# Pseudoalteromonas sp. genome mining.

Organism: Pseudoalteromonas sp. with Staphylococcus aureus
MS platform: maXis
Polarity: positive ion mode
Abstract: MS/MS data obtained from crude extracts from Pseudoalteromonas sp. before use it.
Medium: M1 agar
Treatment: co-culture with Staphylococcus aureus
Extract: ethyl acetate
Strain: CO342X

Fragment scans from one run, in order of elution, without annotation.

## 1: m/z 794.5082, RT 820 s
133.084 999
150.078 548
177.113 586
191.131 745
197.078 927
197.121 861
215.146 672
249.171 789
467.303 655
495.340 706
563.372 569
642.449 593
679.454 655
792.558 796

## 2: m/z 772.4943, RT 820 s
133.083 467
147.099 456
168.108 411
175.128 402
177.110 402
205.140 999
233.169 428
255.162 464
409.261 422
496.329 729
505.342 509
737.507 498
769.624 529
770.605 695

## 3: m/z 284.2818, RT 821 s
109.095 149
116.105 178
125.093 170
134.093 183
167.114 204
168.098 375
186.187 163
191.109 180
194.104 142
202.142 147
207.145 321
225.154 999
239.129 141
265.278 139

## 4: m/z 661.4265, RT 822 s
157.118 999
177.081 445
193.113 647
215.160 387
237.112 337
295.192 339
337.236 421
397.260 289
409.202 544
551.328 414
607.380 303
659.422 816
659.466 279
659.771 724

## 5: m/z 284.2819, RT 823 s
102.088 191
116.104 264
128.109 132
130.122 127
135.112 150
141.094 146
168.105 476
185.104 127
186.184 246
225.160 999
228.232 187
238.140 241
243.244 144
282.223 159

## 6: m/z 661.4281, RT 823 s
115.078 679
157.118 995
165.091 833
177.088 602
215.163 696
256.169 589
295.188 837
331.247 709
371.238 653
383.272 837
462.260 730
551.330 965
659.425 999
659.763 850

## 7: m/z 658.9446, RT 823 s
115.074 451
157.120 999
158.120 297
175.128 265
177.116 313
215.160 572
337.228 328
371.227 317
429.285 390
462.257 342
487.332 294
620.502 384
655.426 395
656.450 342

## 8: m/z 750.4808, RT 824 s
102.065 892
277.199 786
279.182 597
438.296 524
439.284 626
463.263 569
487.320 577
513.675 683
525.348 552
641.939 618
673.546 593
737.493 712
748.461 602
748.518 999

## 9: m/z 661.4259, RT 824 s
157.119 999
177.086 735
178.090 316
206.138 237
215.167 409
223.130 348
295.183 552
337.233 978
383.276 259
429.276 219
487.324 282
659.434 317
659.488 294
659.770 640

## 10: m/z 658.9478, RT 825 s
157.122 999
177.085 552
177.114 323
206.139 306
215.163 343
223.123 238
265.179 183
295.185 343
337.233 266
367.240 164
383.278 224
455.332 164
619.497 190
640.431 183

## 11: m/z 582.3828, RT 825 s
110.061 701
115.112 736
117.090 815
129.047 947
134.103 859
177.145 903
293.214 894
307.219 999
462.255 920
463.261 780
487.324 736
519.413 710
524.380 876
562.460 859

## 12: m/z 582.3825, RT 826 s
102.120 759
156.148 841
173.145 538
174.153 948
185.130 753
255.870 544
453.291 860
462.253 999
489.223 525
493.289 550
504.004 708
523.252 563
558.016 601
576.385 519

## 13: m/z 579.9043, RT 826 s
95.047 336
117.088 249
169.114 331
173.149 999
183.112 283
231.197 565
232.191 320
233.170 258
268.049 354
429.297 220
462.250 425
463.253 247
505.337 343
577.477 298

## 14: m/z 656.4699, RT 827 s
117.090 175
157.119 999
175.129 159
206.139 163
215.163 207
233.174 233
273.200 164
295.189 243
321.230 141
371.237 237
411.274 137
619.493 953
620.476 316
654.748 218

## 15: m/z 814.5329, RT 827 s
173.151 522
186.126 402
188.104 484
208.110 471
231.189 665
233.176 985
241.149 457
302.213 760
313.190 433
462.254 999
621.407 532
679.469 491
811.514 716
811.597 552

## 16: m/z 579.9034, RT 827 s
117.089 999
173.093 666
173.149 788
291.213 539
312.000 599
326.302 527
329.203 494
462.261 527
532.443 560
561.471 699
563.393 710
577.382 488
577.489 588
578.341 505

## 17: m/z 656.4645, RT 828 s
115.075 211
157.120 999
175.130 163
206.141 140
215.161 257
273.205 93
321.242 188
429.275 126
469.314 102
585.391 117
619.491 546
620.486 321
653.460 157
654.756 232

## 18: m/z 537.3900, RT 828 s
105.064 275
118.124 244
139.070 229
147.115 296
170.118 241
224.120 434
242.094 260
255.155 999
282.280 480
283.282 257
306.288 324
315.100 238
315.159 327
535.216 241

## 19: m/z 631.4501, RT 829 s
177.086 999
178.091 130
193.118 414
207.096 63
223.128 255
265.171 181
295.187 299
337.231 475
353.270 53
367.247 94
383.272 148
384.277 64
455.336 184
497.381 58

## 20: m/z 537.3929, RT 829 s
197.112 413
255.157 999
256.158 394
257.085 332
265.168 401
282.272 278
282.739 305
287.242 366
340.244 336
383.291 278
483.446 374
498.235 282
501.292 316
516.259 995

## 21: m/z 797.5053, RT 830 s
157.099 159
197.077 113
244.160 107
354.169 101
436.285 97
505.338 109
737.519 107
779.525 96
793.534 118
794.522 177
794.785 288
795.026 300
795.292 247
795.517 999

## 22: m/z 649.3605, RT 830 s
157.123 116
263.233 90
296.227 75
357.210 69
371.233 82
393.365 109
407.239 73
473.973 68
613.414 999
614.417 305
615.406 125
615.448 111
616.464 72
647.413 109

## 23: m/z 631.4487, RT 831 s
177.086 999
178.089 89
193.117 515
223.130 106
265.174 366
266.178 42
295.187 359
296.186 75
311.214 61
337.232 353
338.235 74
367.247 54
383.276 86
455.334 169

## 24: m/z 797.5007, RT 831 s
197.082 139
233.172 82
409.196 84
435.281 69
496.325 64
510.342 69
624.738 85
747.539 84
763.524 86
779.528 150
781.535 67
793.487 89
795.364 182
795.513 999

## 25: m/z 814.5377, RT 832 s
175.117 615
185.131 658
214.156 999
231.192 646
243.178 678
273.175 415
447.290 584
554.876 521
619.419 419
795.531 670
811.519 818
812.054 478
812.506 858
812.625 654

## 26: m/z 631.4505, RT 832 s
177.086 999
178.088 66
193.116 377
194.124 39
207.097 59
223.127 123
265.176 233
295.186 292
296.191 87
337.231 243
338.231 52
383.270 79
455.331 151
456.336 43

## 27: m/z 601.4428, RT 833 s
177.085 999
178.089 63
193.117 575
194.118 61
207.096 46
223.128 96
295.184 231
311.216 36
337.232 380
338.239 89
367.245 32
455.331 224
456.338 86
497.376 30

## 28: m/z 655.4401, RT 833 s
142.036 62
157.122 178
175.128 62
177.087 74
178.091 59
321.237 227
329.233 66
619.486 999
620.488 311
621.489 102
624.434 71
652.440 68
653.335 94
653.450 202

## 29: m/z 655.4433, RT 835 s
239.116 82
321.241 287
322.244 111
371.242 111
577.488 92
601.475 70
619.492 999
620.498 370
621.490 113
623.452 81
653.401 100
653.469 198
653.768 68
655.451 213

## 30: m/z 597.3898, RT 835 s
177.086 999
193.120 856
207.097 101
209.150 65
219.132 57
223.133 105
295.192 158
337.234 524
343.185 416
344.187 131
367.246 70
455.331 394
497.363 50
497.403 96
